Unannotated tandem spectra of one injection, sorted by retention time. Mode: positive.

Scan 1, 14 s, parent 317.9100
peak_mz	rel. int.
90.9765	100.0
204.9568	18.9
214.9919	4.7
224.0460	4.9
228.0567	4.8
229.0041	58.7
230.0052	40.2
231.0059	44.2
241.0039	20.6
242.0053	13.4
243.0013	16.0
247.0158	12.1
248.0158	8.1
249.0166	11.5
259.0163	7.8
261.0121	5.7
261.9213	5.7
271.9049	9.0
272.9051	4.9
289.9154	15.4
290.9157	8.2
291.9149	4.4

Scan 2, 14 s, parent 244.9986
peak_mz	rel. int.
73.0285	4.3
85.0285	4.1
90.9766	4.7
97.0283	3.5
104.1069	33.0
105.1103	3.0
119.0186	4.0
131.0187	3.4
143.0190	5.9
155.0181	8.9
161.0293	4.7
173.0284	8.8
185.0288	6.1
191.0391	3.5
192.0556	5.4
200.0436	3.8
203.0528	100.0
204.0561	14.8
205.0560	3.2
220.9810	11.0
221.0502	3.3
221.9827	3.8

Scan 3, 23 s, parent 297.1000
peak_mz	rel. int.
69.0342	2.5
81.0456	2.9
84.0816	3.0
85.0284	4.9
87.0448	3.4
89.0603	2.3
97.0284	4.4
99.0439	4.5
101.0607	4.1
122.0713	100.0
123.0442	16.1
123.0762	5.2
127.0390	4.4
150.0675	2.3
152.0580	2.0
166.0724	70.0
168.0676	2.4
188.1183	3.8
205.0522	2.2
233.0477	3.3
269.1064	4.3
297.1003	52.4

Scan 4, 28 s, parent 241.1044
peak_mz	rel. int.
72.9378	4.9
90.9476	9.0
99.0448	5.1
107.0867	5.0
125.0959	7.3
145.9664	9.2
149.9611	8.8
155.0722	4.7
161.9611	8.5
163.9768	5.4
172.9525	5.3
172.9917	4.8
173.0125	6.9
179.0696	5.6
181.0492	6.6
191.0224	7.2
191.9742	7.7
196.0998	5.3
219.9663	6.3
223.0595	10.4
225.0778	5.2
241.1043	100.0

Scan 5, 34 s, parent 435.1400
peak_mz	rel. int.
62.0001	3.7
123.0454	44.5
139.0402	10.7
147.0455	17.2
151.0389	75.7
152.0432	5.9
155.0719	6.7
163.0409	9.4
165.0564	21.4
181.0525	20.5
193.0515	7.4
193.0870	5.2
223.1077	4.4
260.2904	5.2
303.0853	100.0
304.0930	25.0
384.7038	5.4

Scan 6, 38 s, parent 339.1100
peak_mz	rel. int.
67.9597	27.2
85.0291	26.7
97.0290	100.0
99.1035	26.1
115.0402	36.0
116.0723	31.1
123.0446	26.5
137.0608	30.3
157.0513	46.5
251.0966	27.9
276.0608	27.8
315.8894	57.5
316.8801	28.4
321.0614	37.7

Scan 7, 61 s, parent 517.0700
peak_mz	rel. int.
123.0454	5.3
139.0410	5.5
204.9827	5.4
210.9687	9.1
223.9794	4.1
237.9594	4.7
252.9792	9.6
264.9789	17.8
265.9854	11.7
266.9932	7.3
277.9873	8.9
314.9933	7.6
316.0012	7.2
317.0146	4.5
324.9995	16.8
334.0124	6.8
343.9596	5.1
343.9973	100.0
345.0024	37.4
362.0084	11.3
363.0133	8.7
476.0495	6.4

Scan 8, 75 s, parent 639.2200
peak_mz	rel. int.
74.0244	1.4
123.0454	4.4
139.0393	7.9
144.0808	100.0
145.0843	11.4
165.0561	1.3
171.0928	2.5
173.1088	1.6
217.0970	76.2
218.1000	11.0
252.9843	1.0
291.0902	4.9
303.0873	1.1
345.0116	1.3
383.1365	1.1

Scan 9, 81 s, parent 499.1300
peak_mz	rel. int.
123.0446	5.3
137.0598	78.6
139.0401	6.2
174.9709	6.9
181.0511	17.2
192.9962	6.5
206.9094	5.3
217.0709	7.7
224.2241	5.1
225.1124	5.4
255.0345	27.1
268.2649	5.2
275.0717	40.1
293.0822	84.1
294.0877	20.0
299.1456	50.6
319.0644	6.0
337.0724	45.9
338.0764	6.3
379.0827	100.0
380.0937	23.4
391.0871	6.7

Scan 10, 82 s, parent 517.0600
peak_mz	rel. int.
73.9705	3.8
75.0457	3.5
75.8994	4.0
123.0452	5.3
139.0405	8.1
181.0518	4.8
194.1851	4.1
204.9798	3.8
210.9708	7.3
228.9812	4.7
237.9581	4.5
252.9819	7.2
264.9832	17.6
265.9895	7.2
314.9977	6.1
325.0048	20.3
343.9972	100.0
345.0034	39.7
362.0116	13.8
363.0164	5.9
476.0469	8.2
477.0500	5.4

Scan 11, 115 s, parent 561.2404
peak_mz	rel. int.
265.1406	11.7
266.1439	1.8
281.1396	2.8
282.1381	2.0
283.0878	3.1
283.1197	20.8
283.1504	100.0
284.1230	2.8
284.1538	15.3
285.1645	1.5
301.0718	5.3
302.0796	1.4

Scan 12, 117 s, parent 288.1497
peak_mz	rel. int.
57.0339	3.2
95.0492	3.9
99.0440	6.5
103.0540	3.3
107.0491	36.9
108.0523	5.7
125.0598	5.3
135.0805	14.4
136.0855	3.1
163.0753	50.6
164.0786	14.9
167.0702	100.0
168.0736	23.2
193.0889	5.5
195.1017	39.1
196.1051	11.3
209.1177	3.6
211.0966	6.7
212.1035	3.1
213.1121	35.7
214.1155	9.8
253.1066	7.4

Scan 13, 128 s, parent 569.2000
peak_mz	rel. int.
55.0186	1.3
123.0454	1.3
137.0611	2.7
159.0817	1.3
161.0611	2.3
167.0703	5.9
175.0365	19.1
177.0569	3.3
181.0496	11.9
189.0910	9.7
191.1090	1.2
193.0882	1.1
201.0937	3.4
209.0804	5.2
219.0715	3.7
219.0814	5.0
219.1014	100.0
220.1049	8.5
283.1541	3.1
419.1780	2.6
447.3549	2.4
569.1973	17.3

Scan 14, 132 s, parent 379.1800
peak_mz	rel. int.
97.0656	3.6
99.0450	5.1
105.0707	4.2
107.0862	3.5
109.0661	4.7
123.0452	4.6
123.0815	3.6
125.0614	4.2
133.0661	5.2
137.0598	10.1
161.0594	12.9
161.0957	10.2
163.0752	100.0
164.0787	9.7
167.0702	26.0
181.0858	12.5
189.0909	49.7
190.0940	8.8
193.0859	78.9
194.0896	12.6
207.1014	11.7
379.1790	27.5

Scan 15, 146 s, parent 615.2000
peak_mz	rel. int.
69.0338	1.5
81.0335	2.7
85.0286	1.9
97.0285	1.8
109.0283	1.8
125.0611	1.4
137.0598	7.1
140.0468	2.5
151.0389	25.2
152.0422	2.8
155.0701	3.8
167.0703	2.1
169.0494	3.2
171.0647	1.4
181.0494	100.0
182.0529	10.3
199.0601	4.4
295.0853	1.8
313.0913	1.8
325.0906	3.7
343.1080	1.3
447.3552	1.2

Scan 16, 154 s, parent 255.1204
peak_mz	rel. int.
71.0494	11.3
81.0699	7.4
95.0490	6.5
95.0854	7.0
97.0649	7.2
99.0441	8.8
107.0855	8.6
109.0649	14.3
119.0856	7.2
121.1010	6.8
125.0598	7.1
125.0963	7.6
133.1014	9.6
149.0963	7.5
177.0913	7.2
191.1068	8.6
209.1535	6.5
213.9230	9.3
219.1019	12.8
219.1377	11.7
237.1486	12.7
255.1200	100.0

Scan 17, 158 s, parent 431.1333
peak_mz	rel. int.
95.0490	3.7
99.0440	5.0
107.0852	2.9
123.0802	2.9
125.0959	2.7
153.0910	2.6
167.0699	2.8
187.0054	2.9
203.0684	3.0
204.0399	3.9
205.0463	2.9
209.1173	4.0
225.0204	4.6
243.0304	7.4
261.0415	100.0
262.0445	14.8
279.0512	5.9
359.1143	3.0
412.1177	6.5
413.1246	15.1
414.1288	3.6
431.1320	86.1

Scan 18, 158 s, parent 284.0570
peak_mz	rel. int.
71.0494	7.3
72.9373	3.5
90.9476	4.8
93.0699	4.4
95.0854	4.0
97.0648	6.1
99.0440	22.3
111.0804	4.3
123.0804	5.2
125.0598	6.8
137.0963	3.6
165.0910	7.4
183.1016	14.7
187.0054	6.6
207.1018	3.8
209.1172	6.0
225.0207	7.2
243.0308	9.6
261.0414	100.0
262.0444	15.8
269.1373	4.6
279.0514	3.8

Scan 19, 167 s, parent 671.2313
peak_mz	rel. int.
81.0341	2.1
137.0614	11.6
151.0389	15.8
151.0770	2.3
161.0607	4.8
163.0761	4.4
167.0724	2.3
176.0458	3.1
181.0494	39.9
192.0817	2.5
193.0884	2.3
205.0474	100.0
206.0355	2.2
206.0531	4.2
232.0739	3.4
293.1032	7.9
311.1318	2.8
314.0572	2.3
548.5754	2.8

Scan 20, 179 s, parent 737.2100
peak_mz	rel. int.
69.8812	2.4
81.0343	3.3
122.0886	2.3
137.0616	10.0
139.0403	2.9
151.0401	5.5
156.0130	3.0
161.0612	3.5
167.0717	4.3
181.0518	10.2
198.1905	2.7
211.0993	5.1
311.0797	22.2
331.1201	3.1
333.0622	100.0
334.0631	17.9
409.2260	2.6
427.1347	39.3
428.1458	13.6
429.1190	4.2
441.8734	2.4
642.1028	3.1

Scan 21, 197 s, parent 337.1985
peak_mz	rel. int.
71.0494	2.1
81.0701	2.3
93.0698	2.3
95.0492	2.2
95.0853	3.3
99.0441	3.6
107.0491	4.7
107.0855	3.0
109.0650	3.6
119.0869	1.9
123.0804	2.8
125.0963	4.3
127.1131	1.9
135.0822	2.3
143.1070	2.4
149.0580	3.4
151.0755	2.0
153.0908	3.1
158.9966	2.1
183.1014	1.9
265.1402	3.7
337.1977	100.0

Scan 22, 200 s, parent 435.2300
peak_mz	rel. int.
59.0495	48.2
85.0657	39.1
95.0863	41.1
99.0450	56.3
109.0650	42.4
121.0661	36.0
123.0818	43.4
125.0610	40.1
125.0976	74.4
127.0769	34.8
135.0818	34.4
139.0771	39.2
149.0618	34.2
153.0910	44.5
167.0701	100.0
181.0493	43.9
205.0864	45.2
209.0830	40.4
245.1375	83.3
319.1563	41.2
401.2260	37.7
417.2677	39.2

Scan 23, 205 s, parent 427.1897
peak_mz	rel. int.
59.0496	10.1
93.0698	6.2
95.0490	6.7
95.0864	6.1
97.0648	6.1
97.1011	5.7
99.0440	13.7
107.0856	9.6
109.0650	6.4
111.0806	7.8
123.0804	9.9
125.0963	12.9
127.0753	9.0
135.0822	6.6
139.0753	11.5
149.0960	6.3
153.0931	6.9
183.0630	7.7
183.1043	7.1
211.0951	6.5
267.1196	6.7
427.1920	100.0

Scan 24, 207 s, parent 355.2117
peak_mz	rel. int.
81.0700	45.8
93.0698	52.0
95.0490	45.2
95.0854	59.4
97.1011	35.4
99.0439	59.0
107.0856	49.8
109.0662	41.1
111.0805	50.0
121.1024	37.8
123.0805	57.4
125.0613	34.9
125.0961	58.7
127.1119	34.2
137.0615	42.8
153.0908	36.0
165.0909	36.5
167.0701	53.8
183.1020	51.4
321.1708	34.1
327.1211	39.2
355.2151	100.0

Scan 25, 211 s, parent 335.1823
peak_mz	rel. int.
81.0699	75.2
83.0492	54.3
85.0649	53.6
93.0699	65.1
95.0500	47.5
95.0855	100.0
97.0649	61.3
99.0440	68.9
107.0857	76.0
109.0649	57.6
109.1024	46.1
111.0816	52.2
121.1012	48.8
123.0804	76.5
125.0961	93.7
133.1026	44.4
135.0806	51.1
149.0961	67.6
151.1115	49.2
209.1173	54.8
277.1810	62.9
319.1936	42.6

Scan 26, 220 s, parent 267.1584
peak_mz	rel. int.
67.0545	44.1
73.0287	34.8
81.0700	100.0
85.0649	36.1
93.0699	69.9
95.0856	55.9
97.0648	33.3
99.0441	39.4
99.0804	48.0
107.0856	59.2
111.0804	33.1
121.1012	55.4
123.0805	35.1
125.0961	33.3
127.1118	40.0
133.1014	37.5
149.1323	46.8
159.1170	34.8
165.1274	50.5
209.1171	55.1
249.1480	36.9
267.1564	96.2

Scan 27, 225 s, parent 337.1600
peak_mz	rel. int.
71.0499	45.8
81.0699	64.9
83.0499	46.0
93.0698	64.6
95.0491	56.5
95.0854	87.5
99.0440	96.0
99.0804	57.6
105.0698	53.6
107.0856	70.6
109.0660	59.6
109.1023	40.4
119.0855	50.0
123.0805	100.0
125.0976	60.0
133.1029	46.8
135.0821	42.4
145.1032	43.5
149.0980	42.6
153.0929	44.3
165.0908	58.8
202.1020	48.2

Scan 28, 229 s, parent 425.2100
peak_mz	rel. int.
59.0496	100.0
71.0498	44.6
81.0701	54.3
83.0499	46.5
85.0657	40.7
93.0699	60.6
95.0492	53.1
95.0856	77.9
99.0440	78.8
107.0856	75.1
109.0649	56.5
111.0816	44.4
123.0805	65.1
125.0961	71.1
133.1028	43.0
135.0806	53.5
143.1084	44.2
155.1085	43.9
163.1135	40.7
181.0840	59.2
209.1189	45.1
267.0717	44.2

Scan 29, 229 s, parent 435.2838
peak_mz	rel. int.
81.0707	4.1
93.0708	4.8
95.0501	3.9
95.0865	5.2
97.0657	4.3
99.0442	5.6
107.0868	5.3
109.0661	3.5
109.1025	4.1
119.0871	3.9
123.0822	4.2
125.0962	7.5
135.0822	3.7
165.0932	3.7
167.1090	4.0
227.1315	3.6
235.0983	5.5
291.1986	4.6
293.1353	8.4
377.2302	5.3
417.2634	6.9
435.2818	100.0

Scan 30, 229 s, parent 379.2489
peak_mz	rel. int.
71.0494	48.0
81.0700	51.7
93.0698	67.3
95.0855	74.9
99.0441	86.5
107.0855	61.5
109.0660	57.1
109.1013	45.3
111.0804	43.5
119.0870	51.4
121.1026	43.4
123.0435	43.8
123.0819	51.2
125.0977	68.5
127.1117	65.4
133.1014	44.5
137.0965	41.7
147.1189	49.9
153.0911	55.2
155.1067	59.2
209.1175	77.4
379.2526	100.0

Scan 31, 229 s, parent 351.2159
peak_mz	rel. int.
71.0494	5.3
81.0700	6.6
85.0648	5.7
93.0699	6.1
95.0855	9.3
97.0658	4.9
99.0440	11.7
101.0598	6.1
105.0711	4.9
107.0857	7.6
109.0649	6.7
109.1012	5.3
111.0805	8.1
119.0858	6.6
121.1015	6.1
123.0805	7.8
125.0960	8.5
127.0768	4.8
153.0928	4.9
209.1201	9.0
333.2107	5.9
351.2199	100.0

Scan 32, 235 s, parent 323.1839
peak_mz	rel. int.
71.0858	19.5
81.0699	20.4
85.0656	18.0
93.0698	23.4
95.0491	17.3
95.0854	30.9
97.0647	21.4
99.0440	21.8
99.0805	19.7
107.0855	37.6
109.0647	18.9
121.1024	16.5
123.0802	25.5
125.0961	33.8
127.1130	16.6
133.1028	16.5
135.0803	24.5
137.0962	20.0
149.0980	17.7
153.0909	33.4
307.1938	19.2
323.1817	100.0

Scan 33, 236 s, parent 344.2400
peak_mz	rel. int.
59.0495	80.6
81.0699	66.2
93.0698	100.0
95.0853	91.6
97.0649	58.3
99.0439	65.9
99.0803	59.4
107.0853	81.7
109.0648	49.9
109.1009	56.3
119.0856	47.5
121.0647	70.8
123.0805	70.8
125.0598	46.4
125.0960	91.7
133.1012	53.1
135.0804	47.1
139.0754	66.0
153.0910	57.3
189.1144	61.4
291.1944	69.8
309.2094	64.7

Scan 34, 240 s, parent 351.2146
peak_mz	rel. int.
67.0550	2.1
81.0698	3.1
85.0655	2.0
93.0697	3.6
95.0854	7.0
99.0441	3.9
99.0812	2.7
107.0855	3.9
109.0645	2.7
109.1024	2.2
111.0815	2.2
113.0961	3.1
119.0869	2.4
121.1023	2.4
123.0804	3.3
125.0962	2.6
133.1026	2.0
147.1187	2.3
149.0979	2.1
195.1038	2.2
217.1096	2.4
351.2197	100.0

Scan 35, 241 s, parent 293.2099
peak_mz	rel. int.
67.0545	35.4
71.0857	47.4
81.0699	52.1
93.0698	53.8
95.0490	100.0
95.0854	53.3
99.0803	51.0
107.0855	58.0
109.1011	35.9
119.0855	37.8
121.1012	43.0
123.0804	35.2
127.1118	41.8
147.1170	38.6
149.0961	48.4
151.1117	67.6
155.1067	34.7
163.1117	53.8
209.1172	85.3
223.1326	33.3
275.2041	38.0
277.2200	42.0

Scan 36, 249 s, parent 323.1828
peak_mz	rel. int.
71.0858	32.6
81.0700	33.6
91.0542	22.0
93.0699	34.1
95.0490	22.7
95.0854	41.6
99.0439	31.3
99.0804	39.2
107.0856	24.2
109.0648	29.3
109.1013	21.6
111.0817	21.8
121.0649	30.2
123.0806	29.2
125.0961	31.9
133.1015	22.5
137.0976	22.6
149.0597	30.8
161.0983	29.4
289.1845	26.5
307.1944	23.8
323.1819	100.0

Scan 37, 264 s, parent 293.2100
peak_mz	rel. int.
67.0544	52.1
69.0700	52.6
71.0858	49.9
81.0699	91.1
93.0697	81.0
95.0490	86.4
95.0855	100.0
99.0439	47.0
99.0804	66.4
107.0855	87.9
109.1009	56.0
119.0856	62.5
121.1026	55.1
123.0805	78.1
125.0960	94.0
127.1119	56.1
149.0964	50.2
151.1115	79.1
163.1118	46.1
275.2040	53.8
277.1819	47.4
293.2142	87.1

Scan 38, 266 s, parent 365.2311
peak_mz	rel. int.
57.0707	18.8
71.0499	14.6
71.0863	15.4
81.0707	21.3
85.0657	18.9
93.0698	24.3
95.0500	16.6
95.0854	31.5
99.0439	24.4
99.0805	21.5
107.0856	21.8
109.1022	18.6
119.0869	14.9
123.0433	16.5
123.0817	15.1
135.0822	17.0
165.0926	14.9
207.1028	16.2
249.1504	15.5
251.1292	18.0
291.1939	22.5
365.2361	100.0

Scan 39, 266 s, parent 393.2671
peak_mz	rel. int.
71.0498	45.1
81.0699	54.0
85.0656	45.1
93.0699	67.4
95.0855	72.1
99.0439	96.1
107.0856	81.3
109.0650	64.1
109.1014	53.0
119.0868	45.8
123.0819	59.1
125.0960	100.0
127.1117	46.1
133.1012	50.2
147.1170	49.5
149.0234	98.3
149.0978	48.8
150.0269	58.2
155.1065	47.2
163.1137	44.9
165.0914	45.4
205.1220	61.4

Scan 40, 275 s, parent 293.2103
peak_mz	rel. int.
57.0703	32.8
67.0545	27.6
71.0857	37.5
81.0699	49.9
93.0698	36.1
95.0490	43.3
95.0854	46.4
99.0803	41.0
105.0699	26.7
107.0854	38.9
109.1011	33.0
119.0858	35.6
121.1010	34.4
123.0805	30.4
125.0962	32.8
133.1011	34.9
135.1167	28.5
151.1117	100.0
163.1114	33.1
275.2037	40.5
277.2194	38.0
293.2145	55.4

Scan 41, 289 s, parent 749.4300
peak_mz	rel. int.
55.0550	3.0
67.0548	2.9
81.0704	3.0
83.0861	2.5
93.0708	2.3
95.0859	3.6
97.1016	5.5
107.0857	3.5
109.1016	3.3
111.0814	3.6
119.0866	2.2
123.0818	6.6
125.0975	9.6
135.0815	2.8
137.0974	2.2
189.1142	7.5
213.1136	2.2
227.1313	11.3
245.1423	5.9
335.2228	3.4
437.1931	100.0
438.1956	26.9

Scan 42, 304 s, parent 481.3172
peak_mz	rel. int.
69.0701	6.8
71.0857	7.6
81.0699	11.3
93.0708	9.7
95.0864	15.0
97.0648	7.4
99.0441	10.3
99.0803	9.2
107.0855	10.3
109.0649	8.2
109.1012	10.5
121.1013	6.5
123.0804	7.1
125.0977	14.0
127.1119	6.5
133.1029	9.2
135.1170	6.0
137.0964	6.6
147.1185	6.6
151.1116	10.0
183.1019	8.1
481.3157	100.0

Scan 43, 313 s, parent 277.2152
peak_mz	rel. int.
67.0545	80.7
69.0701	70.1
71.0857	30.9
79.0543	59.8
81.0335	60.2
81.0699	95.5
91.0541	38.3
93.0697	100.0
95.0490	66.5
95.0854	61.1
105.0698	51.0
107.0854	71.4
109.1011	43.9
119.0855	34.5
121.1012	46.3
133.1012	51.4
135.1168	43.3
147.1168	39.0
149.0233	52.5
151.1117	81.2
161.1323	34.1
235.1690	38.0

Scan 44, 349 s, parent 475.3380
peak_mz	rel. int.
55.0551	1.0
57.0706	1.1
69.0706	1.3
81.0708	2.0
89.0604	5.9
93.0706	2.0
95.0860	1.5
107.0862	1.1
109.0657	1.1
121.1023	1.3
123.1182	1.3
133.0872	2.0
133.1023	1.1
149.1341	1.2
161.0972	1.0
219.0991	47.7
220.1060	5.4
221.1153	7.5
233.1182	6.0
235.1327	1.4
347.1811	1.2
475.3390	100.0

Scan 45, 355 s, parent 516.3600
peak_mz	rel. int.
57.0704	1.4
59.0607	12.0
81.0702	2.8
95.0858	2.9
145.1024	1.1
151.0764	1.3
233.1142	13.5
234.1166	4.8
235.1301	19.0
236.1358	1.2
249.0690	1.4
261.1189	3.7
261.1453	100.0
262.1481	10.8
305.1307	5.5
361.1929	11.1
362.1974	1.4
417.2551	6.5
473.3173	5.3
474.3243	1.4

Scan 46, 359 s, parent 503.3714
peak_mz	rel. int.
57.0705	2.7
71.0860	2.8
73.0291	2.2
89.0597	16.2
133.0878	8.6
158.9640	13.4
177.1146	2.8
219.0992	38.5
220.1045	3.2
221.1171	2.9
233.0806	2.8
233.1146	100.0
234.1177	11.8
249.1489	2.6
319.1506	8.5
333.8744	2.2
375.2080	17.6
376.2169	2.8
431.2692	12.3
487.3322	11.6
488.3409	2.3
503.3706	91.4

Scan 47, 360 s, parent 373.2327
peak_mz	rel. int.
90.9765	90.9
288.1844	3.9
327.2258	100.0
328.2353	21.4

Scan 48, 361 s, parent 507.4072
peak_mz	rel. int.
57.0706	4.8
61.0386	1.7
69.0454	2.2
71.0863	2.9
83.0861	3.1
85.1018	3.4
86.9261	2.1
87.0257	2.0
89.0603	9.4
90.9766	20.0
121.9353	2.2
133.0872	4.6
189.2240	2.9
223.1304	100.0
224.1371	14.9
327.2273	21.7
373.2340	21.8
414.3794	2.3
507.4102	31.6

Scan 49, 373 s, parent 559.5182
peak_mz	rel. int.
90.9770	6.9
158.9648	3.7
195.9574	3.5
226.0769	3.1
559.5157	100.0

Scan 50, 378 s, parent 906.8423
peak_mz	rel. int.
51.9057	3.3
57.9899	3.5
60.9070	3.6
71.0813	3.5
71.0862	3.6
85.1019	5.9
90.9773	8.0
91.0581	6.1
93.0711	4.1
167.0559	4.9
226.9536	14.5
283.2623	100.0
284.2697	16.5
311.2927	51.4
312.3005	7.2
328.6570	5.1

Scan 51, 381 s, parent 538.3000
peak_mz	rel. int.
71.0861	1.2
73.0295	1.6
90.9776	6.1
111.8891	1.1
115.1094	1.1
158.9658	5.2
281.2987	5.9
282.2832	10.6
283.2859	2.6
299.3088	2.0
351.7446	1.2
441.2174	14.8
442.2254	3.8
497.2791	100.0
498.2827	34.9
499.2905	4.5

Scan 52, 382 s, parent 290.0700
peak_mz	rel. int.
85.0652	5.1
98.8979	3.6
125.9988	9.7
163.0192	6.5
166.9716	5.2
250.1834	4.3
265.0464	24.2
267.0588	100.0
268.0640	17.7
269.0562	42.0

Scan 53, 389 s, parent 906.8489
peak_mz	rel. int.
90.9773	8.8
96.9373	4.5
158.9651	15.8
226.9548	21.9
227.0281	4.5
283.2627	100.0
284.2693	19.5
311.2930	65.7
362.9317	6.4
484.0447	6.0
876.3378	5.6

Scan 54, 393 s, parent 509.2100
peak_mz	rel. int.
89.0604	13.2
90.9766	88.5
158.9656	7.5
241.9009	6.2
327.2268	100.0
328.2348	28.4
355.1117	6.4
373.2328	87.5
374.2421	24.4
409.9753	5.6
469.3831	6.4

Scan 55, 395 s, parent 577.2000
peak_mz	rel. int.
59.0495	5.9
62.9821	5.2
90.9766	75.0
152.9943	5.6
327.2263	100.0
328.2362	30.4
373.2328	93.3
374.2431	36.4

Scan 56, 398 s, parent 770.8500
peak_mz	rel. int.
57.0225	4.4
64.0222	4.5
90.9765	65.6
93.9099	5.2
158.9641	74.1
226.9512	100.0
284.2841	5.8
294.9415	7.3
339.0920	5.5
340.9947	7.3
362.9296	6.8
451.2622	5.6
579.0299	6.9
748.0286	5.2

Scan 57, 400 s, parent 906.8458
peak_mz	rel. int.
71.0859	4.1
89.1258	3.5
90.9724	3.5
90.9776	23.7
158.9660	22.6
226.9552	37.5
255.2337	7.5
275.9445	4.0
283.2627	100.0
311.2935	51.8
323.8534	4.8
605.0015	4.6

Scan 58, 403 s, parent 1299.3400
peak_mz	rel. int.
73.0471	22.2
91.0573	100.0
92.0573	7.2
92.0618	7.1
167.0552	25.2
225.0420	12.8
239.0984	11.4
285.0085	23.0
286.0138	10.5
287.0062	14.4
299.0603	28.2
300.0614	16.1
301.0602	16.5
355.0691	31.7
356.0692	18.4
357.0680	31.2
358.0688	10.7
359.0283	22.4
360.0355	15.4
361.0247	13.0
430.0976	6.6
431.0945	9.5

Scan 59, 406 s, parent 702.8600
peak_mz	rel. int.
59.9470	2.3
60.0717	2.3
66.0768	2.0
90.9765	92.8
91.0581	3.0
121.0500	2.5
158.9641	89.8
173.1378	2.5
174.1626	2.8
206.8102	3.3
226.9307	4.4
226.9514	100.0
294.9431	11.7
362.9329	3.8
481.1471	2.8
521.4883	2.6

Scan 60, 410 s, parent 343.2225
peak_mz	rel. int.
89.0605	14.5
90.9774	15.7
105.0337	3.2
107.9668	30.0
128.8856	3.0
133.0877	13.3
163.0775	5.7
299.2000	18.0
327.2071	5.1
343.2218	100.0

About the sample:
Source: Homo sapiens
Acquired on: Q Exactive
Preparation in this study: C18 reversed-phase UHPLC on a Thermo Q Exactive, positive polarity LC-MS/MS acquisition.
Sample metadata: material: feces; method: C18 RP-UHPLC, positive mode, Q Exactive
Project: ONR HumanStudy
